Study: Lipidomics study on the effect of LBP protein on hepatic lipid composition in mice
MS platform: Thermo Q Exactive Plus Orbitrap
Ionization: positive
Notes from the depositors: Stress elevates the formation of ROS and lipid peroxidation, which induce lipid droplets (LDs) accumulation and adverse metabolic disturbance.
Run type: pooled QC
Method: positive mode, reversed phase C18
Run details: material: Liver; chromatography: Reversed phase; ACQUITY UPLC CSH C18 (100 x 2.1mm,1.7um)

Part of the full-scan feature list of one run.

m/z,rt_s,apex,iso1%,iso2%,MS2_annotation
870.7527,950,2.2e9,62,20,
573.4865,950,2.5e7,49,-,
217.6849,950,2.5e7,20,-,
868.7377,952,2.8e8,60,-,TG 52:6; C55H94O6 [M+NH4]+
1276.3507,952,7.8e7,119,-,
896.7678,953,4.0e9,62,20,TG 54:6; C57H98O6 [M+NH4]+
924.7976,953,5.3e7,-,-,
599.5029,953,4.7e7,42,-,
224.1885,953,4.3e7,19,-,
980.8620,953,2.7e7,63,21,
224.4393,953,2.6e7,-,-,
224.1956,953,2.5e7,-,-,
888.7629,954,1.9e7,70,-,
230.1885,956,3.8e7,-,-,
230.4393,956,2.2e7,-,-,
1004.8622,956,1.8e7,72,-,
920.7681,957,3.3e9,64,-,
946.7831,957,1.5e9,67,-,
230.1958,957,2.1e7,-,-,
921.8786,957,1.9e7,-,-,
806.7221,959,2.4e7,55,12,TG 47:2; C50H92O6 [M+NH4]+
832.7370,960,5.7e7,61,22,TG 49:3; C52H94O6 [M+NH4]+
972.7993,961,1.0e8,64,-,TG 60:10; C63H102O6 [M+NH4]+
858.7526,962,3.5e8,60,19,TG 51:4; C54H96O6 [M+NH4]+
884.7680,964,2.5e8,65,22,
948.7975,965,6.3e8,67,28,
996.8004,965,3.3e7,68,-,C65H106NO6+
976.8245,965,1.9e7,49,-,
908.7682,966,1.0e8,56,-,TG 55:7; C58H98O6 [M+NH4]+
882.7529,966,5.7e7,61,-,TG 53:6; C56H96O6 [M+NH4]+
922.7834,967,2.5e9,67,24,
1351.3704,967,7.0e7,106,77,
1350.3691,967,5.0e7,-,-,
224.1888,967,3.3e7,-,-,
230.6925,967,2.9e7,22,-,
230.9432,967,1.9e7,-,-,
794.7218,968,2.0e8,54,16,
768.7064,968,2.0e7,41,-,
934.7837,969,5.6e7,61,27,TG 57:8; C60H100O6 [M+NH4]+
974.8115,969,4.2e7,-,-,TG 60:9; C63H104O6 [M+NH4]+
998.8147,969,3.3e7,78,27,TG 62:11; C65H104O6 [M+NH4]+
820.7372,970,1.3e9,56,17,TG 48:2; C51H94O6 [M+NH4]+
846.7528,971,3.4e9,58,19,TG 50:3; C53H96O6 [M+NH4]+
211.6852,971,4.3e7,-,-,
573.4864,971,3.7e7,44,-,
1675.4711,971,3.2e7,120,-,
549.4865,971,2.5e7,44,-,
211.9359,971,2.5e7,-,-,
547.4711,971,2.3e7,-,-,C35H63O4+
930.8464,971,2.1e7,75,-,
1701.4860,972,2.3e7,113,88,
872.7685,974,4.6e9,61,20,
575.5021,974,5.6e7,39,-,C37H67O4+
218.1889,974,5.4e7,20,-,
956.8621,974,4.5e7,61,23,
218.4396,974,3.3e7,-,-,
1727.5028,974,3.1e7,106,67,
218.1956,974,3.0e7,19,-,
942.8474,974,2.2e7,72,-,
218.4464,974,1.8e7,-,-,
599.5029,975,3.8e7,50,-,
601.5188,975,3.4e7,37,-,C39H69O4+
982.8781,975,2.0e7,91,-,
898.7832,976,2.9e9,62,-,TG 54:5; C57H100O6 [M+NH4]+
224.6923,976,3.3e7,-,-,
224.9431,976,2.0e7,-,-,
896.7686,978,9.4e8,65,-,TG 54:6; C57H98O6 [M+NH4]+
922.7835,979,2.1e9,66,-,
948.7992,979,5.8e8,69,-,
230.6923,979,2.1e7,-,-,
808.7380,980,1.9e7,53,-,
974.8155,981,6.3e7,75,-,TG 60:9; C63H104O6 [M+NH4]+
1424.3886,981,3.7e7,123,-,
860.7689,983,6.6e8,60,20,TG 51:3; C54H98O6 [M+NH4]+
834.7532,983,2.4e8,54,15,TG 49:2; C52H96O6 [M+NH4]+
950.8139,985,6.8e8,63,23,TG 58:7; C61H104O6 [M+NH4]+
886.7844,985,3.6e8,63,22,TG 53:4; C56H100O6 [M+NH4]+
976.8303,985,5.7e7,68,38,TG 60:8; C63H106O6 [M+NH4]+
924.7988,987,2.1e9,65,24,TG 56:6; C59H102O6 [M+NH4]+
912.7992,987,1.2e8,66,27,TG 55:5; C58H102O6 [M+NH4]+
231.1964,987,2.5e7,22,-,
231.4472,987,1.7e7,-,-,
936.7991,990,7.7e7,64,36,TG 57:7; C60H102O6 [M+NH4]+
910.7837,990,6.2e7,68,-,C58H104NO6+
962.8154,990,1.7e7,68,35,TG 59:8; C62H104O6 [M+NH4]+
822.7531,991,1.0e9,54,17,TG 48:1; C51H96O6 [M+NH4]+
796.7379,991,6.9e7,63,-,TG 46:0; C49H94O6 [M+NH4]+
549.4868,991,5.1e7,-,-,
848.7686,992,2.3e9,60,19,TG 50:2; C53H98O6 [M+NH4]+
577.5181,992,4.1e7,39,-,C37H69O4+
1679.5045,992,3.4e7,132,79,
212.1887,992,2.4e7,18,-,
1499.4109,992,1.9e7,115,91,
932.8606,992,1.9e7,73,33,
575.5022,993,7.2e7,41,-,
1705.5200,993,3.6e7,117,76,
874.7841,994,4.3e9,61,20,
1731.5348,994,4.6e7,113,74,
218.6994,994,2.9e7,20,-,
218.9433,994,2.7e7,-,-,
